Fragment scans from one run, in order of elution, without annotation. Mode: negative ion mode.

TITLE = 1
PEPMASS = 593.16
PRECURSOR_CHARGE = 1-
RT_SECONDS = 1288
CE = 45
      mass  abundance
=====================
    116.96       3366
    163.05       3718
    256.83       3923
    294.58       3281
    324.75       3642
    383.14       3208
    405.83       3381
    432.91       3969
    558.93       4509
    593.16       9999

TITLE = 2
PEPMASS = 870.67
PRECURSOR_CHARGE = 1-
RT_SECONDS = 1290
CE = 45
      mass  abundance
=====================
    155.53       7885
    189.40       8319
    273.57       8446
    298.35       8442
    414.66       9096
    469.63       7924
    606.54       9057
    653.90       8564
    801.60       8437
    824.65       9999

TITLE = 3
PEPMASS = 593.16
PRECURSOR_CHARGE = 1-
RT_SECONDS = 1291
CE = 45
      mass  abundance
=====================
    102.45       4475
    107.97       3437
    108.74       3698
    111.63       4118
    119.34       3642
    147.59       3786
    385.33       4191
    399.23       4130
    593.16       9999

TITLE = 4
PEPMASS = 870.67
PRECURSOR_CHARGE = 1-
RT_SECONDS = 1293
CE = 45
      mass  abundance
=====================
    106.08       7553
    118.99       7758
    147.61       7309
    183.41       7114
    223.47       7045
    230.47       9999
    353.54       7099
    491.21       7836
    567.03       7743
    824.66       9525

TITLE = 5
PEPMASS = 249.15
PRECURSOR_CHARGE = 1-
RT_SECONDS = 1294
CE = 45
      mass  abundance
=====================
    102.19       3640
    107.16       3586
    141.48       3962
    150.06       3305
    166.79       3940
    170.63       3508
    183.20       3986
    249.15       9999

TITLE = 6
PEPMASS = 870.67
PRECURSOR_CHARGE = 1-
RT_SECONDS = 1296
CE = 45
      mass  abundance
=====================
    105.44       9921
    112.89       8383
    113.84       9740
    126.57       9916
    155.82       8261
    254.23       8407
    269.38       8388
    302.56       7890
    384.80       9970
    824.68       9999

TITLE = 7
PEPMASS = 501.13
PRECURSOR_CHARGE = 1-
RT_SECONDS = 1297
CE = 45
      mass  abundance
=====================
    101.08       2505
    110.01       2293
    149.92       2282
    154.47       2578
    211.00       2411
    287.04       2531
    322.40       2394
    407.41       2612
    428.27       2500
    501.13       9999

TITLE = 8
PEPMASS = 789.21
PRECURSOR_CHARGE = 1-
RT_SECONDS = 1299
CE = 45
      mass  abundance
=====================
    141.04       1467
    197.59       1247
    235.70       1376
    243.06       1230
    244.76       1240
    341.76       1247
    429.69       1623
    544.50       1428
    580.05       1254
    789.21       9999

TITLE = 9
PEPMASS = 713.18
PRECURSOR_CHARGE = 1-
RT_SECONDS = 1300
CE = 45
      mass  abundance
=====================
    111.73       2262
    117.21       2329
    163.53       2214
    204.94       2257
    248.98       2297
    309.90       2418
    362.38       2351
    491.34       2441
    669.19       3237
    713.18       9999

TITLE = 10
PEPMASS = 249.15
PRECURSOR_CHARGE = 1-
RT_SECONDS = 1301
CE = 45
      mass  abundance
=====================
    100.13       3000
    108.76       3215
    114.54       3086
    114.91       2846
    121.36       2883
    157.69       3315
    185.04       2866
    192.57       3047
    240.12       3086
    249.15       9999

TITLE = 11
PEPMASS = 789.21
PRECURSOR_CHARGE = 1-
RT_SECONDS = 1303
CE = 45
      mass  abundance
=====================
    101.78       1289
    104.23       1186
    113.16       1208
    132.96       1181
    245.24       1158
    366.70       1165
    383.31       1258
    495.00       1139
    689.68       1163
    789.22       9999

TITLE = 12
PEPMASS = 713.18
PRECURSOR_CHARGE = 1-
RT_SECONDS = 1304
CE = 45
      mass  abundance
=====================
    116.45       2408
    147.73       2173
    213.39       2435
    259.37       2387
    412.98       2851
    425.97       2143
    496.98       2118
    646.99       2235
    669.19       3264
    713.18       9999

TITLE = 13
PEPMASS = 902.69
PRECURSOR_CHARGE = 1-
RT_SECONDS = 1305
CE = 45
      mass  abundance
=====================
    100.87       9794
    116.52       8676
    174.22       8686
    174.68       8354
    199.34       8398
    221.08       9999
    232.19       8515
    251.23       8027
    337.28       9110
    662.70       8027

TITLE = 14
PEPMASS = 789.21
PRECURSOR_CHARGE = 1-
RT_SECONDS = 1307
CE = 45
      mass  abundance
=====================
    105.22       1599
    200.43       1532
    231.37       1556
    250.00       1568
    264.79       1804
    275.18       1566
    398.98       1554
    616.34       1550
    708.85       1578
    789.21       9999

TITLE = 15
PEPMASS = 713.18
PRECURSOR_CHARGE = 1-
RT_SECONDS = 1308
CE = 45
      mass  abundance
=====================
    128.72       2073
    131.36       2315
    133.86       2106
    170.44       2118
    211.21       2258
    285.74       2267
    295.53       2162
    385.28       2751
    669.19       6049
    713.18       9999

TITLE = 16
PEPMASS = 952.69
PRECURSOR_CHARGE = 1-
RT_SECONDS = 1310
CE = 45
      mass  abundance
=====================
    156.58       7094
    162.56       7431
    267.82       8334
    352.32       9999
    441.42       7841
    586.97       8808
    634.39       8637
    658.16       7758
    707.64       8446

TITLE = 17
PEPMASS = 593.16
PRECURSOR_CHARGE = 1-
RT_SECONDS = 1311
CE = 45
      mass  abundance
=====================
    102.17       2583
    152.22       2697
    186.75       2925
    196.49       2705
    264.17       2154
    358.52       2375
    392.85       2676
    429.96       2556
    584.75       2436
    593.16       9999

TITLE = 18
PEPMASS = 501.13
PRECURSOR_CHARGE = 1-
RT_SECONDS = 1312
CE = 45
      mass  abundance
=====================
    110.16       2326
    114.21       3584
    121.82       2627
    228.55       2340
    266.27       2702
    267.39       2402
    284.63       2556
    332.66       2463
    366.68       2329
    501.13       9999

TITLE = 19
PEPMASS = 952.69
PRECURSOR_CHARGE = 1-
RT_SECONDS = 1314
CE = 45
      mass  abundance
=====================
    112.58       8168
    170.58       8744
    247.61       7841
    259.05       8979
    307.23       9999
    427.38       9262
    616.81       8915
    625.42       8647
    859.82       7821
    889.62       8041

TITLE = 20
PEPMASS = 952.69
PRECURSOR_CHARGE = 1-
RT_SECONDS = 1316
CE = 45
      mass  abundance
=====================
    117.29       9364
    146.03       8700
    148.75       9999
    212.00       8236
    266.81       8378
    295.63       8485
    550.32       9247
    608.01       8861
    647.53       9838
    864.65       8808

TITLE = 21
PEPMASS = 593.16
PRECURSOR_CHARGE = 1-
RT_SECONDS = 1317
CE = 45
      mass  abundance
=====================
    107.01       3291
    113.53       3469
    141.60       3254
    217.53       3396
    235.52       3515
    261.52       3652
    346.96       3249
    353.77       3259
    370.08       3872
    593.16       9999

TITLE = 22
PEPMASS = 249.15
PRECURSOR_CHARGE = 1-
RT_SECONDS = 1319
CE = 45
      mass  abundance
=====================
    106.50       8642
    106.83       9999
    148.14       7441
    154.50       7953
    201.64       8759
    243.62       9145
    245.07       9003
    246.33       9760

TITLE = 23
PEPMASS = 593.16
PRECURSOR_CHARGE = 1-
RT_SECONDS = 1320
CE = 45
      mass  abundance
=====================
    101.02       2964
    105.21       3254
    114.73       3369
    193.77       3198
    343.63       2790
    392.30       2903
    486.43       3137
    494.43       2942
    533.52       3264
    593.16       9999

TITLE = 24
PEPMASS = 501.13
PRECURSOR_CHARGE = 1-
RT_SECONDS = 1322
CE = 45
      mass  abundance
=====================
    103.69       1716
    109.41       1826
    126.90       1883
    127.07       1992
    128.59       1809
    131.07       1985
    134.19       1774
    155.21       1944
    366.61       2068
    501.13       9999

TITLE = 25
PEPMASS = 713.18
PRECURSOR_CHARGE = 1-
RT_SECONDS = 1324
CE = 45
      mass  abundance
=====================
    103.77       2403
    107.97       2416
    132.49       2469
    165.04       2428
    233.99       2817
    256.54       2885
    284.08       2553
    429.40       2624
    669.18       3681
    713.18       9999

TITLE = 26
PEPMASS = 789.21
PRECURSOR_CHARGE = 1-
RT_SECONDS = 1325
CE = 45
      mass  abundance
=====================
    107.00       1335
    169.31       1267
    277.76       1352
    302.16       1405
    346.94       1233
    361.56       1286
    388.62       1471
    536.12       1273
    569.44       1282
    789.21       9999

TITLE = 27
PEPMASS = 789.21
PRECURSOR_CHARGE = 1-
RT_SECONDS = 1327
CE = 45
      mass  abundance
=====================
    114.61       1128
    117.93       1210
    140.88       1230
    148.62       1163
    191.14       1243
    198.53       1135
    212.88       1153
    221.67       1120
    277.77       1251
    789.21       9999

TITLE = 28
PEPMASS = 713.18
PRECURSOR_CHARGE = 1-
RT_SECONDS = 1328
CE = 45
      mass  abundance
=====================
    113.20       2012
    117.46       2082
    127.69       2171
    224.03       1885
    319.58       2080
    384.51       1800
    409.69       2092
    556.95       1830
    669.19       3642
    713.18       9999

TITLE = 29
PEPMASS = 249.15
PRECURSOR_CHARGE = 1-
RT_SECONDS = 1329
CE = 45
      mass  abundance
=====================
    123.38       4875
    136.70       5864
    190.20       7006
    206.62       6396
    249.15       9999

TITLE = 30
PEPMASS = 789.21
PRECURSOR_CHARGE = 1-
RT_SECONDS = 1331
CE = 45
      mass  abundance
=====================
    132.53       1245
    150.84       1169
    157.53       1276
    161.32       1233
    177.69       1301
    302.02       1197
    354.10       1162
    435.29       1272
    492.95       1410
    789.21       9999

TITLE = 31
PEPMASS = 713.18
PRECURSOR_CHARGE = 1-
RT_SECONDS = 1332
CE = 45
      mass  abundance
=====================
    108.64       2269
    114.90       2479
    138.94       2934
    159.68       2944
    176.35       2256
    188.83       2646
    356.46       2734
    521.99       2903
    670.06       2651
    713.18       9999

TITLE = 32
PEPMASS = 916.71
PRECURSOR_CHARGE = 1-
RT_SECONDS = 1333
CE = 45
      mass  abundance
=====================
    138.63       8852
    217.43       8373
    247.81       7475
    267.70       7514
    389.25       8193
    391.14       8129
    480.61       7553
    487.05       9999
    561.11       8515
    591.28       8246

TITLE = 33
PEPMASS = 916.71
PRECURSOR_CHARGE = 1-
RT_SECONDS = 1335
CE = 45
      mass  abundance
=====================
    117.75       7197
    122.89       6552
    127.76       6308
    228.02       7602
    304.70       6205
    414.30       9999
    441.24       7900
    502.80       6474
    870.70       9672
    880.38       7441

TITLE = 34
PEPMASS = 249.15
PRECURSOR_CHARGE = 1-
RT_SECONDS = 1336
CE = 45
      mass  abundance
=====================
    102.29       2315
    131.42       2844
    151.70       2457
    164.44       2113
    166.41       2318
    210.60       2539
    229.25       2346
    233.88       2313
    240.77       2322
    249.15       9999

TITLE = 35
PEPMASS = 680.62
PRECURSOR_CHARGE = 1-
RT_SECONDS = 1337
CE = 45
      mass  abundance
=====================
    123.16       7616
    124.72       7055
    146.71       7280
    150.33       9442
    152.15       8041
    258.33       7074
    271.33       8471
    592.91       8202
    651.35       8920
    680.62       9999

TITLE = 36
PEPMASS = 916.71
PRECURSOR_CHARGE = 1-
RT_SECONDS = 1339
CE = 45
      mass  abundance
=====================
    129.46       8368
    178.60       9999
    186.86       8378
    191.68       9970
    231.80       8920
    250.98       8974
    254.09       9149
    261.57       9970
    557.47       9779
    796.69       8837

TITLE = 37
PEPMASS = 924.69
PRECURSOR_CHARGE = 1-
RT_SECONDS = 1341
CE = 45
      mass  abundance
=====================
    101.42       8666
    128.23       8544
    173.92       9599
    186.84       8739
    202.84       8300
    212.69       9423
    221.10       8236
    242.79       8637
    449.57       8583
    878.71       9999

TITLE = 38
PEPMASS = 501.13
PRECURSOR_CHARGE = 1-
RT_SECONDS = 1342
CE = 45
      mass  abundance
=====================
    122.42       3130
    156.04       3393
    234.77       3379
    245.66       4848
    320.48       3967
    501.13       9999

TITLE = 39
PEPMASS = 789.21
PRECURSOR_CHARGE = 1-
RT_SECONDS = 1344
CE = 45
      mass  abundance
=====================
    109.01       1413
    111.87       1235
    164.79       1410
    206.18       1345
    448.53       1284
    501.71       1211
    560.69       1299
    789.21       9999

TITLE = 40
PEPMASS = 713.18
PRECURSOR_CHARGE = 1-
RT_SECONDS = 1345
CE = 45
      mass  abundance
=====================
    119.30       2893
    191.80       2671
    236.73       2712
    331.70       3032
    400.28       2746
    451.58       2798
    581.55       3618
    611.39       2903
    669.20       6181
    713.18       9999

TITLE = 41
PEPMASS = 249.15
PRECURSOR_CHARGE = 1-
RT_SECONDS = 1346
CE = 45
      mass  abundance
=====================
    108.81       7031
    118.10       5112
    118.61       5170
    132.68       5136
    151.04       5673
    174.59       5273
    175.51       5195
    189.79       5292
    222.64       4768
    249.15       9999

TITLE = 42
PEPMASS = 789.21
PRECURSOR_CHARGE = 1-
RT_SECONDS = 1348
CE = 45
      mass  abundance
=====================
    106.87       1225
    136.41       1249
    191.05       1240
    212.04       1234
    288.68       1227
    302.95       1251
    437.32       1308
    460.91       1234
    676.69       1267
    789.21       9999

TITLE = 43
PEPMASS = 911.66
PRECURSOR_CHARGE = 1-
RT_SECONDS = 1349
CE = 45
      mass  abundance
=====================
    114.30       7670
    201.51       8256
    248.35       8022
    256.14       7870
    262.19       7519
    300.88       7646
    370.48       7314
    605.43       9101
    623.13       7260
    635.71       9999

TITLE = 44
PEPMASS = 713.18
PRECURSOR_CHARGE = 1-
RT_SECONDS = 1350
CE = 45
      mass  abundance
=====================
    115.70       2075
    152.50       2106
    325.21       2303
    404.06       2114
    419.29       2229
    629.15       2107
    650.59       2149
    669.19       3933
    670.19       2120
    713.18       9999

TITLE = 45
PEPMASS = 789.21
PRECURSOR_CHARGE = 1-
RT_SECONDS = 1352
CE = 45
      mass  abundance
=====================
    108.48       1146
    136.44       1098
    196.22       1125
    200.00       1199
    378.68       1054
    381.78       1073
    472.15       1111
    505.60       1160
    524.88       1100
    789.21       9999

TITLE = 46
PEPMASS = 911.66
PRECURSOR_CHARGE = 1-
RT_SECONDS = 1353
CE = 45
      mass  abundance
=====================
    117.94       8681
    183.20       8124
    262.28       8363
    268.59       8227
    274.25       8471
    364.35       9999
    545.28       9281
    556.01       8822
    751.88       9110
    845.53       8822

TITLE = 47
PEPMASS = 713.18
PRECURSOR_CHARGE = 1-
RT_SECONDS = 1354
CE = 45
      mass  abundance
=====================
    152.38       2495
    172.96       2534
    276.67       2257
    374.60       2394
    406.24       2473
    507.99       2580
    651.55       2317
    669.19       3115
    691.10       2863
    713.18       9999

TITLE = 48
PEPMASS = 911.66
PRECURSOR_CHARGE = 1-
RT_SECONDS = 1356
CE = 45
      mass  abundance
=====================
    103.04       9521
    128.03       8725
    156.12       9521
    159.49       9345
    166.89       8583
    174.12       9062
    319.23       9154
    380.96       8456
    484.29       9999
    541.79       9726

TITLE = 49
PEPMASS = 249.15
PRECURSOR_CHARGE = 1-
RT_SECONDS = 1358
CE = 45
      mass  abundance
=====================
    102.97       9208
    123.33       8241
    145.03       8466
    158.96       9999
    159.84       9809
    202.20       9481
    217.89       9882

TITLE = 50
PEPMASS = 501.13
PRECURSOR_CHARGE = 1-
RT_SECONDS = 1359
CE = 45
      mass  abundance
=====================
    109.83       1966
    135.36       2075
    154.55       2295
    163.81       2636
    182.70       2463
    303.03       2418
    360.57       1991
    370.97       2190
    379.17       2071
    501.13       9999

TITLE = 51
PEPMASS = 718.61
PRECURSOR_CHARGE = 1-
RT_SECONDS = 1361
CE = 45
      mass  abundance
=====================
    113.19       9276
    130.32       7255
    174.60       8129
    293.08       7885
    314.91       8036
    321.04       9657
    463.03       9999
    625.15       8046
    628.56       8964
    706.06       9574

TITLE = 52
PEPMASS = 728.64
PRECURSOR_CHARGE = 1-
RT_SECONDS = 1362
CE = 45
      mass  abundance
=====================
    108.95       4733
    146.12       4758
    371.76       5078
    510.31       5322
    514.38       4951
    600.23       4760
    658.57       4895
    682.63       9999
    691.44       4592
    695.34       4948

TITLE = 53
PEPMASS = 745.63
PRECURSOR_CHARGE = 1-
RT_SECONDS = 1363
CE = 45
      mass  abundance
=====================
    134.04       9999
    149.57       9667
    202.75       9062
    224.71       8564
    286.38       8940
    328.69       9096
    332.62       9506
    373.76       8905
    577.96       8769
    611.99       8559

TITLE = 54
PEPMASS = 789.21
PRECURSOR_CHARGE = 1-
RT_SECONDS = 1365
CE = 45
      mass  abundance
=====================
    124.90       1627
    172.47       1471
    176.11       1774
    211.73       1609
    220.22       1549
    229.56       1507
    286.66       1384
    468.07       1400
    597.54       1473
    789.21       9999

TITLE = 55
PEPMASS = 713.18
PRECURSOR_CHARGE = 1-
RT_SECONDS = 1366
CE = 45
      mass  abundance
=====================
    127.56       2262
    154.34       2297
    158.23       2612
    200.67       2240
    233.12       2226
    384.37       2491
    422.08       2239
    538.76       2361
    669.20       6035
    713.18       9999

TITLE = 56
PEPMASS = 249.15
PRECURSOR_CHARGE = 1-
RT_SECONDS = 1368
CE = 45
      mass  abundance
=====================
    104.90       6606
    105.06       6493
    106.31       6440
    111.86       5380
    132.35       5888
    132.57       5654
    136.50       6201
    151.55       5473
    179.98       6733
    249.15       9999

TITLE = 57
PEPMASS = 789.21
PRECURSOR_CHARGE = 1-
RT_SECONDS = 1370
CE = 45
      mass  abundance
=====================
    106.85       1172
    135.32       1144
    152.57       1187
    213.52       1151
    216.63       1147
    547.34       1202
    658.13       1152
    663.53       1169
    674.73       1168
    789.21       9999

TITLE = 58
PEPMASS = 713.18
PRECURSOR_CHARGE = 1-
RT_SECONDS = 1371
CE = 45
      mass  abundance
=====================
    103.79       2517
    117.24       2281
    117.62       2778
    131.26       2820
    154.50       2456
    223.55       2485
    301.10       2248
    304.94       2231
    396.06       2303
    713.18       9999

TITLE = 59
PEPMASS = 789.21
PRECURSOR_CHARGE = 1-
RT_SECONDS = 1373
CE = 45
      mass  abundance
=====================
    112.92       1274
    124.16       1291
    307.29       1338
    324.29       1340
    339.64       1300
    351.56       1311
    441.92       1337
    494.31       1405
    785.20       1352
    789.21       9999

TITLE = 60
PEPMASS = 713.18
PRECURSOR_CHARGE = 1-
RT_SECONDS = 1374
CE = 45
      mass  abundance
=====================
    118.22       2510
    278.95       2636
    304.34       2636
    356.96       2578
    437.92       2531
    505.36       2546
    669.20       4694
    670.22       3698
    699.28       2602
    713.18       9999

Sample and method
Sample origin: Hevea collina
Instrument: Thermo LTQ XL
Method: negative mode, reversed phase C18
Material: latex
Sample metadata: species: H. collina; chromatography: Reversed phase; CERI L-column3 C18 Metal-Free column (100 x 2mm, 2µm); sample source: Latex
Project: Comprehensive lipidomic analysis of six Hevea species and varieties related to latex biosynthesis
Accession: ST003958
